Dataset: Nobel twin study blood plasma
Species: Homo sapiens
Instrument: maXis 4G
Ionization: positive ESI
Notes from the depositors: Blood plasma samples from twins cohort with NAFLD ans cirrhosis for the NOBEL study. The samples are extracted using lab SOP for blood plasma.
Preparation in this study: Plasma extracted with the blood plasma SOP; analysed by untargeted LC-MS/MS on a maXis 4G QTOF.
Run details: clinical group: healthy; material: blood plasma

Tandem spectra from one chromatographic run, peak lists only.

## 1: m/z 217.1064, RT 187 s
97.9881 ... 0.25
100.9892 ... 0.18
106.0762 ... 0.40
111.0435 ... 1.00
111.0797 ... 0.23
123.1236 ... 0.25
125.9777 ... 0.31
149.0120 ... 0.39
151.0023 ... 0.17
153.0082 ... 0.24
156.1043 ... 0.22
173.0753 ... 0.38
174.9888 ... 0.31
176.9001 ... 0.30
176.9794 ... 0.25
189.1309 ... 0.12
194.9969 ... 0.20
199.0000 ... 0.31
199.0229 ... 0.30
199.1446 ... 0.28
201.1108 ... 0.31
211.0274 ... 0.40

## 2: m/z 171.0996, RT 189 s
111.0780 ... 0.12
115.0548 ... 0.17
116.9905 ... 0.16
119.0035 ... 0.15
125.0209 ... 0.18
125.0927 ... 0.12
126.0885 ... 0.15
127.0321 ... 0.17
129.0923 ... 0.09
131.9256 ... 0.22
132.0433 ... 0.21
136.0356 ... 0.13
141.1264 ... 0.17
144.0801 ... 0.16
147.0191 ... 0.18
148.0239 ... 0.18
154.9705 ... 0.10
171.0998 ... 1.00

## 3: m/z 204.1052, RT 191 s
81.0689 ... 0.09
84.9589 ... 0.06
100.1134 ... 0.17
101.1225 ... 0.08
107.0867 ... 0.04
115.0580 ... 0.07
131.0035 ... 0.03
134.0583 ... 0.03
141.0712 ... 0.04
144.9881 ... 0.03
146.0587 ... 0.04
153.0250 ... 0.01
157.0195 ... 0.03
160.0690 ... 0.02
162.9814 ... 0.03
163.1173 ... 0.06
163.9657 ... 0.01
164.9654 ... 0.04
169.0823 ... 0.03
176.8513 ... 0.03
180.0299 ... 0.02
180.9990 ... 0.03
187.0782 ... 0.43
188.0777 ... 0.06
204.1067 ... 1.00

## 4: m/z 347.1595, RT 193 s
83.0215 ... 0.07
85.0658 ... 0.07
145.0643 ... 0.06
151.0747 ... 0.09
154.0659 ... 0.07
167.0350 ... 0.06
169.0909 ... 0.07
188.8962 ... 0.08
201.1168 ... 0.07
207.1020 ... 0.06
214.1080 ... 0.15
215.1102 ... 0.10
217.0462 ... 0.08
218.1116 ... 0.07
227.1214 ... 0.22
228.1126 ... 0.06
243.0771 ... 0.07
245.1245 ... 0.12
255.1096 ... 0.16
265.0987 ... 0.07
266.1338 ... 0.07
273.1228 ... 0.61
274.1236 ... 0.14
284.0339 ... 0.07
287.1104 ... 0.07
288.1234 ... 0.08
295.1842 ... 0.07
314.3311 ... 0.07
315.1017 ... 0.08
315.1344 ... 0.55
316.1395 ... 0.25
319.2514 ... 0.07
329.1531 ... 0.11
330.1469 ... 0.11
345.1531 ... 0.12
347.1629 ... 1.00

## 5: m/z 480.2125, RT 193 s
86.0938 ... 0.06
101.0590 ... 0.06
152.0693 ... 0.08
164.0356 ... 0.06
171.0460 ... 0.07
191.0884 ... 0.05
195.0808 ... 0.06
213.0184 ... 0.10
214.9640 ... 0.06
219.0208 ... 0.07
223.0890 ... 0.08
225.0989 ... 0.13
232.9716 ... 0.08
260.9628 ... 0.06
267.1107 ... 0.06
279.0292 ... 0.06
280.9857 ... 0.06
285.1213 ... 0.14
286.1474 ... 0.07
287.1343 ... 0.11
296.9517 ... 0.07
303.1408 ... 0.10
307.1782 ... 0.06
350.2091 ... 0.07
360.1526 ... 0.07
375.1789 ... 0.10
378.2255 ... 0.07
386.0057 ... 0.06
387.3059 ... 0.06
416.1772 ... 0.08
430.2351 ... 0.06
439.1405 ... 0.07
448.2493 ... 0.07
467.7202 ... 0.06
477.7586 ... 0.06
480.2124 ... 1.00

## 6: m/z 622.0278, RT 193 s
84.0422 ... 0.04
86.0983 ... 0.05
106.0468 ... 0.05
121.0879 ... 0.03
126.0022 ... 0.03
129.1030 ... 0.05
132.1015 ... 0.11
133.1101 ... 0.03
212.9138 ... 0.03
216.1326 ... 0.04
225.9343 ... 0.04
228.9186 ... 0.03
245.9346 ... 0.03
247.9301 ... 0.04
267.9420 ... 0.04
309.9529 ... 0.03
325.6569 ... 0.03
331.9493 ... 0.09
367.1440 ... 0.04
409.9563 ... 0.03
413.9735 ... 0.03
415.9690 ... 0.05
416.9818 ... 0.03
455.9988 ... 0.03
459.2439 ... 0.03
508.3058 ... 0.04
540.0030 ... 0.12
558.3140 ... 0.03
572.9772 ... 0.03
573.6383 ... 0.05
578.6331 ... 0.03
578.9758 ... 0.03
579.2924 ... 0.04
581.2927 ... 0.03
619.1959 ... 0.03
622.0282 ... 1.00

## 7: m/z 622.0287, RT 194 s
86.0963 ... 0.09
107.0537 ... 0.03
130.0658 ... 0.03
132.1040 ... 0.06
133.1029 ... 0.03
175.0696 ... 0.03
189.0858 ... 0.02
206.9680 ... 0.03
217.0837 ... 0.05
217.1280 ... 0.03
245.9371 ... 0.05
246.9181 ... 0.04
247.9309 ... 0.04
252.9273 ... 0.04
267.9414 ... 0.04
269.9337 ... 0.03
273.1604 ... 0.02
277.1343 ... 0.03
287.9407 ... 0.05
289.9436 ... 0.04
311.9523 ... 0.03
329.9567 ... 0.04
331.9536 ... 0.03
332.9964 ... 0.03
351.9596 ... 0.03
413.9736 ... 0.04
422.2007 ... 0.02
455.9837 ... 0.03
477.9969 ... 0.07
540.0089 ... 0.12
541.2707 ... 0.03
558.0093 ... 0.02
569.6497 ... 0.03
578.6379 ... 0.05
579.3038 ... 0.03
622.0309 ... 1.00

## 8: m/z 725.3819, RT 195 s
130.0626 ... 0.07
131.0730 ... 0.03
159.0935 ... 0.13
160.0937 ... 0.05
167.1018 ... 0.03
173.1317 ... 0.07
195.0847 ... 0.03
196.0872 ... 0.03
201.1190 ... 0.09
222.0884 ... 0.03
274.0922 ... 0.04
296.1584 ... 0.03
326.6853 ... 0.04
349.1995 ... 0.03
378.1790 ... 0.05
395.2054 ... 0.05
396.2026 ... 0.03
472.7486 ... 0.03
480.7488 ... 0.03
493.7095 ... 0.03
507.3128 ... 0.03
508.3052 ... 0.04
511.8852 ... 0.03
524.2599 ... 0.06
544.5119 ... 0.04
550.7693 ... 0.03
573.1942 ... 0.03
594.2919 ... 0.03
617.3895 ... 0.06
645.3792 ... 0.10
645.8428 ... 0.03
652.9811 ... 0.03
659.8099 ... 0.04
660.3235 ... 0.06
687.3660 ... 0.03
725.3810 ... 1.00

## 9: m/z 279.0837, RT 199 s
85.0623 ... 0.04
86.0950 ... 0.08
109.1057 ... 0.11
124.0843 ... 0.05
125.0892 ... 0.04
136.0346 ... 0.07
149.0096 ... 0.06
151.0766 ... 0.05
155.9907 ... 0.07
161.0104 ... 0.11
163.0848 ... 0.07
164.9883 ... 0.03
188.1077 ... 0.06
190.8790 ... 0.07
191.0904 ... 0.06
201.1429 ... 0.06
203.1081 ... 0.06
218.2043 ... 0.03
218.9743 ... 0.05
219.1270 ... 0.06
221.0341 ... 0.07
233.0311 ... 0.07
257.0325 ... 0.08
261.0718 ... 0.35
277.2130 ... 0.06
279.0877 ... 1.00

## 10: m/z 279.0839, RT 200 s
86.0982 ... 0.03
109.1020 ... 0.05
134.9674 ... 0.03
143.0899 ... 0.04
144.0596 ... 0.04
147.9840 ... 0.03
149.1273 ... 0.03
151.9859 ... 0.03
156.1033 ... 0.03
161.0600 ... 0.03
174.9968 ... 0.05
192.0324 ... 0.04
197.0233 ... 0.03
199.1266 ... 0.02
202.9945 ... 0.03
210.9229 ... 0.02
219.0603 ... 0.04
219.1010 ... 0.05
226.1936 ... 0.03
229.0417 ... 0.04
237.1135 ... 0.04
239.0852 ... 0.04
245.2251 ... 0.03
250.0328 ... 0.04
251.0623 ... 0.03
257.1057 ... 0.04
261.0741 ... 0.33
262.0889 ... 0.05
271.0769 ... 0.04
277.1436 ... 0.03
279.0841 ... 1.00

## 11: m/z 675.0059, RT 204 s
129.1037 ... 0.68
130.1061 ... 0.14
185.0910 ... 0.16
188.8258 ... 0.11
198.0813 ... 0.16
213.1354 ... 0.11
214.0977 ... 0.14
216.1157 ... 0.11
220.0845 ... 0.12
239.1052 ... 0.12
244.1284 ... 0.15
254.1167 ... 0.11
275.1986 ... 0.14
297.1218 ... 0.13
307.0377 ... 0.11
320.7145 ... 0.11
331.1575 ... 0.11
333.1675 ... 0.12
344.1493 ... 0.16
355.1619 ... 0.12
391.1959 ... 0.13
415.9320 ... 0.13
444.9527 ... 0.11
460.2287 ... 0.11
500.0553 ... 0.13
501.8181 ... 0.15
504.9075 ... 0.12
544.2053 ... 0.15
583.0388 ... 0.19
609.2628 ... 0.12
623.6339 ... 0.11
636.6767 ... 0.14
659.4659 ... 0.14
669.3490 ... 0.13
669.6749 ... 0.12
675.0076 ... 1.00

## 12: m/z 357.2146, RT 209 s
81.0703 ... 0.10
95.0851 ... 0.03
99.0440 ... 0.05
102.0920 ... 0.08
115.0364 ... 0.08
123.1157 ... 0.25
143.0943 ... 0.29
145.0492 ... 0.03
159.0654 ... 0.17
176.0928 ... 0.02
184.1350 ... 0.04
202.1068 ... 0.16
203.1099 ... 0.07
208.1078 ... 0.02
216.1232 ... 0.29
227.1361 ... 0.02
245.1461 ... 0.04
250.1550 ... 1.00
263.1637 ... 0.05
298.2041 ... 0.03
324.2158 ... 0.04
342.1503 ... 0.02
357.2141 ... 0.69

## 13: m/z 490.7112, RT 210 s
110.0721 ... 0.23
130.0631 ... 0.11
143.0516 ... 0.09
195.0393 ... 0.08
224.0398 ... 0.07
232.0301 ... 0.15
243.1188 ... 0.08
245.1782 ... 0.07
251.1232 ... 0.08
257.0672 ... 0.09
259.0851 ... 0.11
280.0702 ... 0.08
284.9859 ... 0.11
297.1072 ... 0.07
297.1515 ... 0.12
303.1075 ... 0.12
311.9322 ... 0.08
317.9641 ... 0.09
327.1424 ... 0.07
339.2204 ... 0.13
355.1238 ... 0.10
361.0478 ... 0.08
380.1361 ... 0.08
393.1767 ... 0.11
407.0941 ... 0.14
411.1806 ... 0.11
428.1860 ... 0.07
428.4603 ... 0.08
434.6757 ... 0.09
447.1653 ... 0.09
455.1863 ... 0.07
468.2334 ... 0.09
476.1945 ... 0.09
481.7306 ... 0.07
484.1682 ... 0.07
490.7127 ... 1.00

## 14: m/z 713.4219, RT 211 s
83.0212 ... 0.15
84.0817 ... 0.08
129.1021 ... 0.16
132.1051 ... 0.09
166.1556 ... 0.12
174.0781 ... 0.10
195.1120 ... 0.09
201.1238 ... 0.09
211.1181 ... 0.09
216.1233 ... 0.78
217.1260 ... 0.10
240.0891 ... 0.09
245.1475 ... 0.11
292.0845 ... 0.10
298.2029 ... 0.23
299.2100 ... 0.10
324.2204 ... 0.11
373.9293 ... 0.09
395.1988 ... 0.09
418.2022 ... 0.09
463.5457 ... 0.08
467.8996 ... 0.09
496.2548 ... 0.09
499.3035 ... 0.12
502.7167 ... 0.09
517.1667 ... 0.08
583.5734 ... 0.11
583.9348 ... 0.14
589.5807 ... 0.09
597.2471 ... 0.08
605.0284 ... 0.09
637.0023 ... 0.08
654.3683 ... 0.11
703.7041 ... 0.10
707.2220 ... 0.13
713.4234 ... 1.00

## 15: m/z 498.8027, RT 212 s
143.1185 ... 0.21
145.0521 ... 0.19
154.1218 ... 0.20
155.1281 ... 0.28
165.0901 ... 0.20
169.0698 ... 0.27
183.0419 ... 0.20
185.0972 ... 0.21
190.0685 ... 0.25
202.0997 ... 0.25
203.0712 ... 1.00
204.0714 ... 0.18
204.1016 ... 0.19
216.1230 ... 0.74
219.1156 ... 0.21
234.0956 ... 0.25
248.0165 ... 0.17
250.0392 ... 0.19
251.1311 ... 0.30
268.1248 ... 0.23
277.0225 ... 0.24
285.0779 ... 0.19
285.1736 ... 0.22
295.0068 ... 0.18
315.0904 ... 0.25
323.1688 ... 0.20
365.9474 ... 0.19
365.9931 ... 0.20
373.0568 ... 0.17
386.2103 ... 0.19
391.0611 ... 0.26
393.7417 ... 0.22
417.2151 ... 0.24
419.1661 ... 0.29
434.9649 ... 0.26
444.2158 ... 0.22

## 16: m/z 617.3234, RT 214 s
83.0213 ... 0.31
141.0558 ... 0.50
142.1007 ... 0.26
168.9505 ... 0.30
169.0797 ... 0.24
202.9675 ... 0.27
212.1526 ... 0.25
212.9134 ... 0.39
229.9153 ... 0.22
247.9346 ... 0.26
248.9339 ... 0.31
254.9193 ... 0.48
258.0905 ... 0.30
265.9340 ... 0.23
274.1228 ... 0.28
329.0298 ... 0.24
332.1420 ... 0.27
356.1104 ... 0.26
365.8414 ... 0.25
385.2039 ... 0.38
393.9666 ... 0.23
402.1981 ... 0.24
417.4885 ... 0.24
423.1372 ... 0.26
440.2512 ... 0.39
446.9205 ... 0.29
452.4943 ... 0.28
477.9916 ... 0.52
540.0067 ... 1.00
540.0654 ... 0.40
547.0991 ... 0.26
553.9718 ... 0.32
558.0224 ... 0.39
560.7897 ... 0.24
582.5979 ... 0.34
617.3185 ... 0.94

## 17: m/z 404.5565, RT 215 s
84.0441 ... 0.08
86.0970 ... 1.00
91.0535 ... 0.05
94.9121 ... 0.06
100.9958 ... 0.05
115.0526 ... 0.06
130.0636 ... 0.08
132.0796 ... 0.25
132.1026 ... 0.80
133.1052 ... 0.05
137.0686 ... 0.06
141.1098 ... 0.06
146.0577 ... 0.05
157.1115 ... 0.07
159.0907 ... 0.49
173.0945 ... 0.05
183.0689 ... 0.06
204.1295 ... 0.07
225.1678 ... 0.28
231.0115 ... 0.05
245.1872 ... 0.06
253.1648 ... 0.09
262.1232 ... 0.05
270.1959 ... 0.08
283.1268 ... 0.05
297.1704 ... 0.09
298.7160 ... 0.05
306.1640 ... 0.05
347.6952 ... 0.07
352.6811 ... 0.09
361.6856 ... 0.11
365.2339 ... 0.08
368.1195 ... 0.06
379.2545 ... 0.11
391.2214 ... 0.07
396.6853 ... 0.06

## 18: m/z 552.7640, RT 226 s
86.0965 ... 1.00
115.9558 ... 0.12
132.1031 ... 0.51
133.1060 ... 0.10
133.9713 ... 0.12
134.0774 ... 0.13
137.0611 ... 0.10
155.1199 ... 0.13
165.0784 ... 0.09
189.0678 ... 0.13
196.2066 ... 0.15
216.0735 ... 0.12
238.0713 ... 0.13
276.8956 ... 0.10
283.1136 ... 0.09
287.0673 ... 0.11
305.2438 ... 0.11
307.0531 ... 0.12
312.1291 ... 0.10
312.9563 ... 0.11
348.1346 ... 0.18
357.1598 ... 0.12
366.1541 ... 0.09
368.1259 ... 0.12
368.1731 ... 0.11
406.1838 ... 0.11
417.9964 ... 0.13
421.6631 ... 0.11
430.6753 ... 0.11
459.1070 ... 0.10
478.7176 ... 0.32
479.9265 ... 0.11
507.4878 ... 0.22
531.1841 ... 0.11
533.0331 ... 0.11
534.7499 ... 0.19

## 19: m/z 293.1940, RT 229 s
85.0647 ... 0.11
138.1289 ... 0.20
139.0402 ... 0.18
145.0537 ... 0.12
153.0594 ... 0.12
156.1364 ... 0.36
171.0690 ... 0.31
172.0765 ... 0.11
175.0607 ... 0.11
192.8450 ... 0.12
193.0732 ... 0.16
193.1261 ... 0.25
194.0838 ... 0.51
195.1001 ... 0.13
203.0679 ... 0.12
207.1272 ... 0.15
211.1291 ... 1.00
212.1006 ... 0.18
213.1965 ... 0.12
216.8823 ... 0.11
217.0510 ... 0.14
220.0617 ... 0.10
220.1347 ... 0.72
221.1330 ... 0.10
223.8207 ... 0.32
230.1041 ... 0.53
231.1054 ... 0.28
232.1088 ... 0.19
233.0825 ... 0.19
236.9818 ... 0.11
248.1171 ... 0.47
250.1100 ... 0.10
255.0495 ... 0.11
257.1160 ... 0.35
275.1857 ... 0.11
293.1933 ... 0.28

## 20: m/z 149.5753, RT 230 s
77.0399 ... 0.26
80.9447 ... 0.32
97.9908 ... 0.24
105.0339 ... 1.00
118.9435 ... 0.18
122.0979 ... 0.29
131.9289 ... 0.19
132.0025 ... 0.23

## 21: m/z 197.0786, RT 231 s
85.0607 ... 0.02
96.9358 ... 0.04
107.0921 ... 0.07
117.9546 ... 0.06
136.1169 ... 0.07
138.9501 ... 0.06
155.0330 ... 0.08
163.1504 ... 0.10
173.1124 ... 0.02
173.1413 ... 0.03
174.0766 ... 0.07
174.8536 ... 0.03
179.9940 ... 0.06
197.0802 ... 1.00

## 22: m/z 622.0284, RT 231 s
131.0888 ... 0.03
214.9949 ... 0.03
227.9836 ... 0.03
229.9268 ... 0.03
232.1258 ... 0.03
242.9323 ... 0.03
246.9741 ... 0.04
247.9323 ... 0.03
248.9195 ... 0.03
267.9430 ... 0.03
274.9280 ... 0.04
287.9540 ... 0.04
289.9473 ... 0.06
294.0391 ... 0.03
304.8805 ... 0.03
309.9574 ... 0.04
311.9489 ... 0.06
319.1496 ... 0.03
347.0763 ... 0.03
347.2229 ... 0.04
355.0936 ... 0.03
364.6824 ... 0.03
369.0943 ... 0.04
373.9625 ... 0.04
393.9761 ... 0.03
451.9767 ... 0.03
469.4650 ... 0.04
477.9860 ... 0.06
492.7643 ... 0.03
524.3302 ... 0.03
540.0039 ... 0.16
602.0269 ... 0.04
607.4910 ... 0.03
618.2360 ... 0.04
619.1953 ... 0.05
622.0280 ... 1.00

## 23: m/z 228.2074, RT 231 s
84.9602 ... 0.09
97.1018 ... 0.07
97.9935 ... 0.06
102.0919 ... 0.08
105.0262 ... 0.13
111.0438 ... 0.09
111.0788 ... 0.07
127.0933 ... 0.07
130.0852 ... 0.08
134.0414 ... 0.09
136.1073 ... 0.04
143.9991 ... 0.07
145.9529 ... 0.10
147.9690 ... 0.05
149.0590 ... 1.00
153.0177 ... 0.08
155.8426 ... 0.04
156.0474 ... 0.06
157.1406 ... 0.05
159.1529 ... 0.04
163.0010 ... 0.05
163.9811 ... 0.11
169.0519 ... 0.06
179.0414 ... 0.09
181.0092 ... 0.08
181.1244 ... 0.06
183.1531 ... 0.22
185.0458 ... 0.09
186.0207 ... 0.08
188.0237 ... 0.09
189.9638 ... 0.07
195.1770 ... 0.06
197.0672 ... 0.09
205.9682 ... 0.11
207.0228 ... 0.07
211.0944 ... 0.05

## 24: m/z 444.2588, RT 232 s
86.1007 ... 0.04
115.0394 ... 0.05
123.1140 ... 0.17
128.1061 ... 0.05
144.0604 ... 0.05
146.0651 ... 0.04
159.0345 ... 0.04
173.0811 ... 0.07
185.1360 ... 0.07
188.8958 ... 0.04
213.1318 ... 0.05
216.1229 ... 0.48
224.9336 ... 0.04
230.1385 ... 0.38
231.1333 ... 0.11
233.0814 ... 0.13
256.1694 ... 0.06
257.1530 ... 0.04
261.9901 ... 0.04
264.9106 ... 0.04
270.1203 ... 0.05
291.0686 ... 0.05
302.0652 ... 0.06
302.1534 ... 0.04
305.1548 ... 0.04
323.1546 ... 0.04
325.1859 ... 0.05
331.2245 ... 0.05
348.2421 ... 0.06
351.0842 ... 0.05
361.1305 ... 0.07
365.1725 ... 0.04
383.0453 ... 0.04
396.0370 ... 0.05
406.9312 ... 0.04
444.2572 ... 1.00

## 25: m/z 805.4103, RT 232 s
96.0411 ... 0.16
130.0665 ... 0.17
131.0607 ... 0.20
132.0788 ... 0.18
159.0932 ... 0.22
202.1282 ... 0.19
209.1017 ... 0.15
228.1029 ... 0.30
245.1828 ... 0.21
253.1172 ... 0.28
267.1531 ... 0.18
284.0973 ... 0.17
288.1293 ... 0.19
302.8741 ... 0.17
316.1194 ... 0.30
341.1320 ... 0.17
356.1978 ... 0.16
357.1438 ... 0.17
359.1886 ... 0.17
383.8412 ... 0.17
403.1521 ... 0.16
430.1525 ... 0.17
433.1910 ... 0.18
457.1654 ... 0.16
466.8881 ... 0.15
474.1939 ... 0.23
480.2349 ... 0.15
504.8983 ... 0.15
528.8859 ... 0.16
563.1497 ... 0.16
599.2189 ... 0.17
620.4728 ... 0.19
674.3417 ... 0.21
674.8892 ... 0.15
803.3821 ... 0.16
805.4144 ... 1.00

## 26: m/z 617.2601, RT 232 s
107.0487 ... 0.32
156.9817 ... 0.27
166.0608 ... 0.54
176.9688 ... 0.26
176.9985 ... 0.27
184.9676 ... 0.28
186.9618 ... 0.30
189.0885 ... 0.26
202.9813 ... 0.27
218.9726 ... 0.24
224.9142 ... 0.29
225.9242 ... 0.40
227.9228 ... 0.77
245.0776 ... 0.28
245.9423 ... 0.40
255.1141 ... 1.00
269.9364 ... 0.63
274.9248 ... 0.24
301.1116 ... 0.30
309.9505 ... 0.42
317.1532 ... 0.44
318.1582 ... 0.50
332.2242 ... 0.26
336.0266 ... 0.26
395.9763 ... 0.41
408.7046 ... 0.24
418.9252 ... 0.24
453.7376 ... 0.53
455.9927 ... 0.31
478.0075 ... 0.26
528.5232 ... 0.30
540.0048 ... 0.66
548.7720 ... 0.26
559.7358 ... 0.29
583.2546 ... 0.25
604.1991 ... 0.27

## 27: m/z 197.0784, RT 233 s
100.9803 ... 0.10
109.0635 ... 0.07
115.9570 ... 0.09
121.9888 ... 0.06
125.0360 ... 0.10
125.0836 ... 0.09
141.0920 ... 0.07
154.0435 ... 0.12
159.9637 ... 0.08
175.0868 ... 0.10
187.0549 ... 0.10
197.0785 ... 1.00

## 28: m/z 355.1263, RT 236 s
84.0824 ... 0.09
102.0888 ... 0.07
122.1006 ... 0.09
139.0057 ... 0.09
145.1036 ... 0.12
159.0635 ... 0.12
167.0154 ... 0.08
173.0755 ... 0.08
184.0717 ... 0.07
197.0778 ... 0.18
198.0912 ... 0.05
213.0404 ... 0.13
227.0694 ... 0.07
233.0180 ... 0.10
233.0821 ... 0.07
237.0869 ... 0.12
240.1614 ... 0.08
253.0384 ... 0.16
268.0773 ... 0.11
268.9801 ... 0.05
277.1206 ... 0.07
282.0027 ... 0.10
283.0376 ... 0.04
287.0478 ... 0.08
292.0469 ... 0.06
295.1023 ... 0.14
295.2124 ... 0.06
296.9445 ... 0.07
297.1283 ... 0.17
299.1082 ... 0.07
323.1014 ... 0.81
324.0320 ... 0.08
324.1110 ... 0.16
337.0954 ... 0.07
353.2050 ... 0.07
355.1232 ... 1.00

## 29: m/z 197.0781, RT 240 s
86.9436 ... 0.09
93.0684 ... 0.07
96.0784 ... 0.09
113.9684 ... 0.11
128.9875 ... 0.13
134.9623 ... 0.06
138.1037 ... 0.16
139.1070 ... 0.10
143.0007 ... 0.10
154.1288 ... 0.11
174.9852 ... 0.12
197.0770 ... 1.00

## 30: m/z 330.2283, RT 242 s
109.0998 ... 0.03
167.0790 ... 0.04
169.0781 ... 0.04
180.0826 ... 0.03
181.0803 ... 0.03
185.0826 ... 0.03
185.1046 ... 0.06
193.0859 ... 0.04
197.0704 ... 0.13
198.0775 ... 0.09
209.1054 ... 0.03
210.0912 ... 0.05
211.0859 ... 0.05
212.0916 ... 0.19
213.1026 ... 0.16
214.0791 ... 0.06
224.0675 ... 0.03
225.0642 ... 0.12
225.0995 ... 0.03
226.0734 ... 0.39
227.1177 ... 0.08
229.0962 ... 0.19
230.0978 ... 0.04
240.0899 ... 0.14
241.0975 ... 1.00
242.1035 ... 0.05
244.0839 ... 0.03
253.1006 ... 0.03
254.1051 ... 0.04
255.1147 ... 0.24
268.0895 ... 0.04
283.1090 ... 0.75
287.0897 ... 0.04
301.0207 ... 0.03
301.1177 ... 0.92
330.2276 ... 0.10
